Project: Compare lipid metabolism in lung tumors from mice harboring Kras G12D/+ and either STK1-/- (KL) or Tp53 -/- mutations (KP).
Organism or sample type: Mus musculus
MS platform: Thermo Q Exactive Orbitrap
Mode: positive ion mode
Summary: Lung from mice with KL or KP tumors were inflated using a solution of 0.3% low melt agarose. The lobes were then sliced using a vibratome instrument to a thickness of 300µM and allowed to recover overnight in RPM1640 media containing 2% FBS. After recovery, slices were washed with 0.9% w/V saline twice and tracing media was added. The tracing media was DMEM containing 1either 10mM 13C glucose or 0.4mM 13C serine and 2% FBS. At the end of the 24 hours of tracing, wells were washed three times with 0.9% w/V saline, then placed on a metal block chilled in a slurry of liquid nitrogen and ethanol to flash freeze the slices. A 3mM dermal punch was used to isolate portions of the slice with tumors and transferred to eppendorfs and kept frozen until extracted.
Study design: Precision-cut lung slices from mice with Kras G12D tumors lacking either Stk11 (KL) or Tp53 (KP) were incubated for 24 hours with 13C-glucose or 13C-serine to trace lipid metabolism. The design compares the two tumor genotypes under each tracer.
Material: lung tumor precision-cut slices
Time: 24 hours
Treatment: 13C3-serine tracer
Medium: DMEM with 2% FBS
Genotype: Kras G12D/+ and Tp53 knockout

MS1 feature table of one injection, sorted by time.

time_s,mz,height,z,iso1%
951,658.650,6.7e5,-,-
952,933.822,2.8e6,1,94
952,814.671,2.8e6,1,61
952,792.708,1.8e6,-,-
952,933.849,1.3e6,1,63
952,929.836,6.5e6,-,-
952,1473.978,3.5e6,-,-
953,599.503,6.0e6,-,-
953,601.519,5.4e6,-,-
953,750.713,1.5e6,-,-
953,897.693,1.4e6,-,-
953,783.573,6.6e5,-,-
953,1010.911,7.0e5,-,-
954,1474.982,3.1e6,-,-
954,1706.518,1.2e6,1,105
954,1004.770,6.6e5,-,-
955,947.708,1.5e6,1,74
955,947.732,1.2e6,-,-
955,793.711,1.1e6,-,-
955,898.699,9.2e5,-,-
955,847.680,6.7e5,-,-
955,945.763,1.5e6,-,-
955,1007.874,7.1e5,-,-
956,580.529,1.8e6,-,-
956,961.805,1.1e6,-,-
957,751.716,9.7e5,-,-
957,708.614,9.1e5,-,-
957,1712.477,8.9e5,1,69
957,892.775,7.4e5,-,-
957,968.771,2.0e6,-,-
957,963.812,1.2e6,-,-
957,1704.512,8.8e5,-,-
957,805.747,7.2e5,-,-
957,1761.488,7.0e5,-,-
957,1030.880,6.5e5,1,61
958,824.655,1.3e6,1,69
958,868.760,3.0e6,1,58
958,680.634,1.8e6,1,54
959,804.744,1.6e6,-,-
959,891.742,1.3e6,-,-
959,1715.486,7.4e5,-,-
959,1762.492,6.3e5,-,-
959,960.801,1.7e6,-,-
959,863.785,9.1e5,1,86
959,509.493,6.8e5,-,-
960,890.742,1.0e6,-,-
960,891.801,1.9e6,-,-
960,652.624,7.9e5,-,-
960,547.472,7.2e5,-,-
960,859.714,6.6e5,-,-
961,837.810,2.0e6,1,39
961,857.768,1.6e6,1,69
961,563.540,1.1e6,-,-
961,899.709,1.0e6,1,39
961,718.574,9.4e5,-,-
961,863.784,9.2e5,-,-
961,867.801,8.5e5,-,-
961,970.775,8.4e5,-,-
962,873.713,3.0e6,-,-
962,895.806,1.1e6,-,-
962,892.799,1.0e6,-,-
962,980.837,7.9e5,-,-
962,564.544,7.0e5,-,-
962,1692.491,1.1e6,-,-
962,577.509,9.3e5,-,-
962,866.798,8.4e5,-,-
962,869.810,6.6e5,-,-
963,890.799,4.8e6,-,-
963,876.863,3.9e6,-,-
963,834.756,8.3e5,-,-
963,1695.561,6.9e5,1,67
963,1686.470,1.1e6,-,-
963,1688.538,7.3e5,1,72
963,586.540,6.8e5,-,-
964,870.703,2.9e6,-,-
964,1690.483,2.2e6,-,-
964,865.766,1.3e6,-,-
964,862.784,9.3e5,-,-
964,869.778,6.5e5,-,-
964,855.731,4.8e6,-,-
964,576.507,3.1e6,-,-
964,1680.511,2.0e6,-,-
964,882.793,1.7e6,-,-
964,720.651,1.6e6,-,-
964,814.689,6.2e5,-,-
965,552.507,1.7e6,-,-
965,788.544,6.5e5,-,-
966,1684.463,1.1e6,1,147
966,911.858,7.4e5,-,-
966,1679.507,1.9e6,-,-
967,872.710,5.8e6,-,-
967,869.700,4.5e6,-,-
967,1682.518,4.4e6,1,112
967,877.867,4.0e6,1,57
967,579.517,3.5e6,1,20
967,1687.473,2.7e6,1,125
967,1691.486,1.9e6,-,-
967,1681.515,1.4e6,-,-
967,871.704,1.3e6,-,-
967,881.882,1.1e6,-,-
967,1697.567,8.9e5,-,-
967,862.754,8.7e5,-,-
967,721.654,8.7e5,-,-
967,933.767,8.3e5,-,-
967,868.837,5.4e6,-,-
967,554.513,4.9e6,-,-
967,1496.042,3.1e6,-,-
967,740.712,2.2e6,1,47
967,866.769,1.5e6,1,73
967,880.878,1.1e6,-,-
967,967.758,1.0e6,-,-
967,920.828,7.8e5,-,-
967,860.749,7.7e5,-,-
967,1693.493,7.2e5,-,-
968,551.504,4.1e6,-,-
968,874.715,1.2e6,-,-
968,863.784,8.3e5,-,-
968,871.747,1.5e6,-,-
968,864.764,1.3e6,-,-
968,1502.001,1.0e6,-,-
968,814.690,8.1e5,-,-
968,870.782,6.8e5,-,-
969,666.676,6.5e6,1,50
969,836.808,3.2e6,-,-
969,627.535,3.1e6,1,36
969,893.801,2.6e6,-,-
969,983.873,1.5e6,-,-
969,966.756,1.2e6,-,-
969,1495.038,3.1e6,-,-
969,1478.012,2.4e6,1,109
969,1497.045,1.8e6,-,-
969,697.689,9.3e5,-,-
969,553.510,8.0e5,-,-
970,874.697,1.5e6,-,-
970,863.758,7.1e5,-,-
970,1499.994,1.7e6,1,83
970,746.599,9.6e5,-,-
971,710.702,2.2e6,1,58
971,699.596,1.9e6,1,53
971,810.756,9.6e5,-,-
971,729.572,9.5e5,-,-
971,911.858,6.2e5,-,-
971,696.686,1.5e6,-,-
971,537.524,8.7e5,-,-
972,744.592,6.1e6,1,55
972,873.694,2.0e6,-,-
972,1419.008,6.6e5,-,-
972,894.803,1.2e6,-,-
973,727.566,6.3e6,1,52
973,813.765,9.2e5,-,-
973,749.547,7.2e5,1,37
973,831.726,7.1e5,-,-
973,994.330,7.0e5,-,-
973,905.778,6.5e5,-,-
973,933.732,2.6e6,-,-
973,935.739,9.3e5,-,-
973,995.329,7.5e5,1,63
973,690.676,6.7e5,-,-
973,836.545,6.4e5,-,-
973,909.787,6.4e5,-,-
974,671.503,1.9e6,1,42
975,871.764,4.7e6,-,-
975,830.724,1.0e6,-,-
975,891.840,6.3e5,1,71
976,910.853,1.4e6,-,-
977,906.840,3.3e6,-,-
977,630.619,1.2e6,1,60
977,881.742,1.0e6,-,-
977,1534.407,8.2e5,1,90
977,1531.395,6.6e5,1,89
977,934.735,1.5e6,-,-
977,1738.492,6.6e5,-,-
978,1585.423,6.2e5,-,-
978,700.658,3.1e6,1,58
978,1042.787,1.5e6,1,79
978,737.725,6.4e5,-,-
979,936.801,2.6e6,-,-
979,642.654,6.9e5,-,-
979,939.811,2.4e6,-,-
980,681.686,2.3e6,1,25
980,1048.834,9.7e5,-,-
981,1427.997,1.7e6,-,-
982,997.726,4.9e6,1,75
982,923.709,2.5e6,1,70
982,937.806,2.1e6,-,-
982,1449.977,1.2e6,-,-
982,1013.699,1.0e6,1,75
982,1024.833,9.9e5,-,-
982,570.524,8.3e5,1,54
982,1049.836,6.9e5,-,-
982,913.795,4.1e6,1,59
982,914.838,3.7e6,-,-
982,636.665,3.2e6,1,51
982,921.862,1.1e6,1,81
983,704.692,2.8e6,-,-
983,1446.026,1.8e6,1,45
983,1428.999,1.3e6,1,53
983,920.857,8.1e5,-,-
983,924.871,7.8e5,-,-
983,963.685,6.6e5,-,-
983,998.817,6.7e6,-,-
983,686.681,2.5e6,1,52
983,916.845,2.1e6,-,-
983,849.696,1.8e6,1,59
983,958.771,1.6e6,-,-
983,915.778,9.7e5,-,-
983,918.854,9.4e5,-,-
983,925.873,9.3e5,1,73
983,960.841,8.2e5,-,-
983,964.815,6.8e5,-,-
984,1023.820,9.6e5,-,-
984,1001.827,3.8e6,1,76
984,705.695,1.4e6,-,-
984,969.731,1.2e6,-,-
984,923.869,1.2e6,-,-
984,932.811,1.2e6,1,49
984,915.805,1.1e6,-,-
985,912.831,5.8e6,-,-
985,917.851,2.0e6,-,-
985,1445.023,1.8e6,-,-
985,1450.982,8.7e5,-,-
985,1790.515,8.3e5,-,-
985,916.784,6.2e5,-,-
985,915.841,3.8e6,-,-
985,907.815,3.8e6,-,-
985,947.710,2.3e6,1,84
985,940.811,1.9e6,-,-
985,919.857,1.2e6,-,-
985,807.725,1.0e6,1,33
985,1022.818,9.7e5,-,-
985,885.773,7.8e5,-,-
985,1004.775,6.6e5,-,-
986,909.822,6.0e6,-,-
986,906.812,3.7e6,-,-
986,847.749,1.9e6,-,-
986,684.613,1.3e6,1,44
986,959.777,7.8e5,-,-
986,959.839,7.4e5,-,-
986,1007.876,6.8e5,-,-
986,865.668,6.6e5,1,58
986,550.628,6.4e5,-,-
986,810.602,6.3e5,-,-
986,746.665,6.3e5,1,51
987,941.807,2.1e6,-,-
987,908.819,3.5e6,-,-
987,1788.508,1.5e6,-,-
987,1783.551,1.4e6,-,-
987,1791.518,8.1e5,-,-
987,1003.774,7.2e5,-,-
988,944.819,1.2e6,-,-
988,626.523,6.3e5,-,-
989,589.516,8.8e5,1,49
989,874.727,3.6e6,-,-
990,909.760,1.4e6,-,-
990,578.523,1.1e6,-,-
990,628.529,6.6e5,-,-
990,931.806,2.4e6,-,-
990,943.815,2.0e6,-,-
990,921.720,1.2e6,-,-
991,905.808,6.1e6,-,-
991,875.731,2.2e6,1,36
991,942.808,1.1e6,-,-
991,994.733,8.4e5,-,-
991,982.871,7.0e5,-,-
991,908.757,5.1e6,-,-
991,1475.994,1.9e6,-,-
991,815.552,7.0e5,-,-
991,1474.047,6.9e5,-,-
992,922.725,4.9e6,-,-
992,920.720,3.0e6,-,-
992,1787.505,1.3e6,-,-
992,929.799,9.3e5,-,-
992,1457.021,7.0e5,-,-
992,905.747,5.1e6,-,-
992,806.723,2.0e6,-,-
992,884.772,1.4e6,-,-
992,1782.548,1.2e6,-,-
992,1789.512,1.1e6,-,-
992,1784.557,9.1e5,1,104
993,1471.038,4.4e6,1,82
993,978.827,4.1e6,1,38
993,770.714,3.2e6,-,-
993,625.519,1.1e6,-,-
993,1478.001,1.1e6,-,-
993,881.760,1.1e6,-,-
993,924.733,1.0e6,-,-
993,914.777,6.5e5,-,-
993,601.519,5.3e6,-,-
993,597.488,1.2e6,1,53
994,993.733,1.2e6,-,-
994,997.744,7.5e5,-,-
994,923.729,2.7e6,-,-
995,977.756,6.8e6,1,64
995,919.716,4.8e6,-,-
995,980.766,4.1e6,-,-
995,1454.011,3.5e6,1,89
995,1476.997,2.0e6,-,-
995,1779.540,9.1e5,1,101
995,773.662,8.0e5,-,-
995,986.852,6.9e5,-,-
995,1786.502,6.5e5,-,-
995,928.797,1.5e6,-,-
995,862.751,7.3e5,-,-
996,523.472,6.5e5,-,-
996,981.769,3.2e6,1,37
996,1128.316,2.4e6,-,-
996,771.716,6.6e5,-,-
997,1129.317,3.2e6,1,88
997,856.764,2.3e6,1,23
997,996.742,8.6e5,-,-
997,945.824,7.7e5,-,-
997,885.771,6.3e5,-,-
998,1758.549,8.8e5,-,-
998,1760.555,6.5e5,1,77
1000,529.498,2.2e6,1,37
1000,863.751,6.5e5,-,-
1000,973.725,5.3e6,-,-
1000,980.864,2.5e6,-,-
1000,546.524,2.1e6,1,41
1000,975.731,1.5e6,-,-
1000,1036.925,6.8e5,-,-
1001,987.913,1.2e6,-,-
1001,989.698,9.1e5,1,70
1001,967.820,1.1e6,-,-
1001,1027.844,6.8e5,-,-
1002,897.764,2.1e6,-,-
1002,981.868,1.8e6,-,-
1002,809.490,1.6e6,-,-
1002,900.715,1.5e6,-,-
1003,974.729,3.5e6,-,-
1003,930.792,1.2e6,-,-
1003,593.587,1.1e6,1,54
1003,1764.508,8.2e5,-,-
1003,697.653,6.5e5,-,-
1004,971.780,3.9e6,-,-
1004,912.801,3.0e6,-,-
1004,899.711,2.0e6,-,-
1004,865.701,1.3e6,-,-
1004,628.624,1.3e6,1,43
1004,732.722,1.1e6,1,40
1004,611.597,1.0e6,1,43
1004,1048.834,8.5e5,-,-
1004,958.805,7.2e5,-,-
1004,1761.495,6.7e5,1,54
1004,754.729,8.4e5,-,-
1004,985.880,7.5e5,-,-
1004,784.644,7.4e5,1,55
1005,1765.512,8.6e5,1,74
1005,882.725,2.6e6,1,22
1005,908.791,1.2e6,1,66
1005,696.650,1.2e6,-,-
1006,957.857,2.5e6,1,61
1006,959.745,1.4e6,1,60
1006,956.855,1.3e6,-,-
1006,984.877,1.0e6,-,-
1006,661.614,9.8e5,-,-
1006,863.692,5.1e6,1,61
1006,724.718,3.0e6,-,-
1006,986.910,1.7e6,-,-
1006,885.671,1.1e6,-,-
1006,1763.504,1.0e6,-,-
1006,774.733,9.2e5,1,61
1006,1759.552,7.5e5,-,-
1006,1760.492,6.3e5,-,-
1007,915.812,2.0e6,-,-
1007,918.816,7.4e5,-,-
1007,1023.741,6.4e5,-,-
1007,505.498,1.1e6,1,49
1007,888.766,6.5e5,-,-
1007,710.702,6.3e5,-,-
1008,1020.792,2.3e6,-,-
1008,627.535,1.9e6,1,55
1008,726.697,7.9e5,-,-
1008,1024.745,6.6e5,-,-
1009,830.760,4.7e6,1,60
1009,725.721,2.0e6,-,-
1009,935.838,1.3e6,-,-
1009,945.731,1.1e6,-,-
1009,959.866,9.3e5,-,-
1009,710.630,8.7e5,1,59
1010,931.825,2.7e6,-,-
1010,931.761,2.0e6,-,-
1010,1480.027,1.9e6,1,80
1011,1019.789,5.7e6,-,-
1011,955.849,2.8e6,-,-
1011,602.522,2.0e6,-,-
1011,522.525,8.3e5,-,-
1012,898.726,4.3e6,-,-
1012,1498.057,2.0e6,1,54
1012,893.849,1.9e6,-,-
1012,647.574,1.7e6,-,-
1012,939.852,1.6e6,1,56
1012,725.694,1.5e6,-,-
1012,934.774,1.3e6,1,54
1012,920.820,1.1e6,-,-
1012,961.845,1.1e6,1,78
1012,704.691,8.9e5,1,55
1012,886.733,7.2e5,-,-
1012,1021.796,7.1e5,-,-
1012,1502.010,1.2e6,1,112
